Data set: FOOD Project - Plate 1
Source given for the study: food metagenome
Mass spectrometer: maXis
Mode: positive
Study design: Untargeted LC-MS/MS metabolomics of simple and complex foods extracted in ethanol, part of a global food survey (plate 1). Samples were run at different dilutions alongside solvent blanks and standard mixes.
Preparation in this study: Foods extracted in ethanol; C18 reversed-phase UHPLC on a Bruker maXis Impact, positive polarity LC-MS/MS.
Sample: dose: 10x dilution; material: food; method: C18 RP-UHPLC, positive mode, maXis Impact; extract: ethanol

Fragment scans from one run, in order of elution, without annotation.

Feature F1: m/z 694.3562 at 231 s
>50%	244.1297
20-50%	147.0757 337.1519 354.1778
5-20%	181.0978 209.0928 217.1316 226.1172 227.1030 243.1459 245.1291 338.1522 355.1849 434.2042 553.2762 564.3165 581.2740 598.3012
<5%	130.0481 345.1910 417.2155 582.2775

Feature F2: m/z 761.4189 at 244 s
>50%	761.4198
20-50%	313.1527 426.2342 460.2172 545.3078 573.3035
5-20%	120.0809 200.1379 217.1326 228.1346 245.1287 295.1377 346.1722 398.2441 443.1938 539.3209 546.3096 574.3096 614.3503 658.3984 686.3879 687.3870

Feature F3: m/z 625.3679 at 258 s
>50%	622.0289
20-50%	623.0315
5-20%	540.0063
<5%	477.9901 558.0174

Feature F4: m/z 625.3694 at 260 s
>50%	622.0290
20-50%	623.0319
5-20%	540.0062
<5%	477.9892 558.0156

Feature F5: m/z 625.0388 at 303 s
>50%	622.0289
5-20%	540.0057 623.0319
<5%	477.9894 558.0161

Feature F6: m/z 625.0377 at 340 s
>50%	622.0294
5-20%	540.0061 623.0320
<5%	477.9898 558.0165

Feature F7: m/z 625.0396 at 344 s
>50%	622.0291
5-20%	540.0062 623.0318
<5%	477.9891 558.0164

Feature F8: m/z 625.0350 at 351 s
>50%	622.0290
5-20%	540.0056 623.0316
<5%	477.9890 558.0172

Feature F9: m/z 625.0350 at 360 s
>50%	622.0290
5-20%	540.0061 623.0322
<5%	477.9891 558.0164

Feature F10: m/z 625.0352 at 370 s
>50%	622.0286
5-20%	540.0057 623.0316
<5%	477.9893 558.0159

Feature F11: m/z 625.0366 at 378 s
>50%	622.0289
5-20%	540.0056 623.0318
<5%	477.9887 558.0155

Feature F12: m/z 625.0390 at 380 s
>50%	622.0288
5-20%	540.0059 623.0319
<5%	477.9893 558.0173

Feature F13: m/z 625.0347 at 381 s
>50%	622.0286
5-20%	540.0051 623.0315
<5%	477.9888 558.0150

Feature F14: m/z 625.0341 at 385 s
>50%	622.0290
5-20%	540.0061 623.0316
<5%	477.9892 558.0167

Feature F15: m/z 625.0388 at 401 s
>50%	622.0289
5-20%	540.0056 623.0318
<5%	477.9885 558.0164

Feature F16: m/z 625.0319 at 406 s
>50%	622.0292
5-20%	540.0060 623.0319
<5%	477.9894 558.0170

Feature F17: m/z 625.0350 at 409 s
>50%	622.0291
5-20%	540.0062 623.0322
<5%	477.9882 558.0166

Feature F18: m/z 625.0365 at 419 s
>50%	622.0293
5-20%	540.0060 623.0312
<5%	477.9895 558.0160

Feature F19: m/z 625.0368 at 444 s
>50%	622.0294
5-20%	540.0059 623.0325
<5%	477.9893 558.0167

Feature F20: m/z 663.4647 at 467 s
>50%	663.4656
<5%	622.0245

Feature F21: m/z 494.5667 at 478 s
>50%	494.5655
<5%	80.9480 85.1022

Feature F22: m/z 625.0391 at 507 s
>50%	622.0292
5-20%	540.0058 623.0320
<5%	477.9897

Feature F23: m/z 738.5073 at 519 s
>50%	164.0092 304.2634 306.2772 597.4843 599.5072 738.5096
20-50%	120.9673 307.2824 575.5011 598.4884 600.5109 601.5166 695.4637
5-20%	81.0698 123.1194 184.0743 263.2338 305.2688 415.2292 439.2242 576.5007 696.4729

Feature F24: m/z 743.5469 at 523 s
>50%	601.5199
20-50%	184.0738 602.5223
5-20%	263.2361 265.2536 306.2798 599.5011 600.5088 603.5244
<5%	308.2952 337.2723

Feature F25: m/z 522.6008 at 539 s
>50%	522.5975
5-20%	479.2670 480.2734
<5%	382.3363 520.5787

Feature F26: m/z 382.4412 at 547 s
>50%	382.4425

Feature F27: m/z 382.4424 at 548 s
>50%	382.4413
<5%	382.3457

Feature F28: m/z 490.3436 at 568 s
>50%	361.1933
20-50%	305.1293 417.2588
5-20%	80.9485 249.0667 306.1326 362.1937 418.2601 473.3193

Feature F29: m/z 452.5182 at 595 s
>50%	452.5208
5-20%	187.0367

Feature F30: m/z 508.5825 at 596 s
>50%	508.5817
<5%	270.3170 506.5447

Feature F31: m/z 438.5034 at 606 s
>50%	438.5034
<5%	173.0192

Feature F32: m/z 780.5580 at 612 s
>50%	184.0734
5-20%	146.9809 355.0704 597.4858 721.4708 780.5494
<5%	300.0634 356.0704 575.5040

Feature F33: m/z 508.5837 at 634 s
>50%	508.5822
5-20%	508.4981

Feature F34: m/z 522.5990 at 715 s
>50%	522.5996
5-20%	90.9759 381.3409 507.4144 520.5858
<5%	270.3200

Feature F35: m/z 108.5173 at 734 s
>50%	90.9463 97.0100 99.9482 101.9476 106.0150
20-50%	57.9352 72.9374 84.9456 87.0039 88.0037
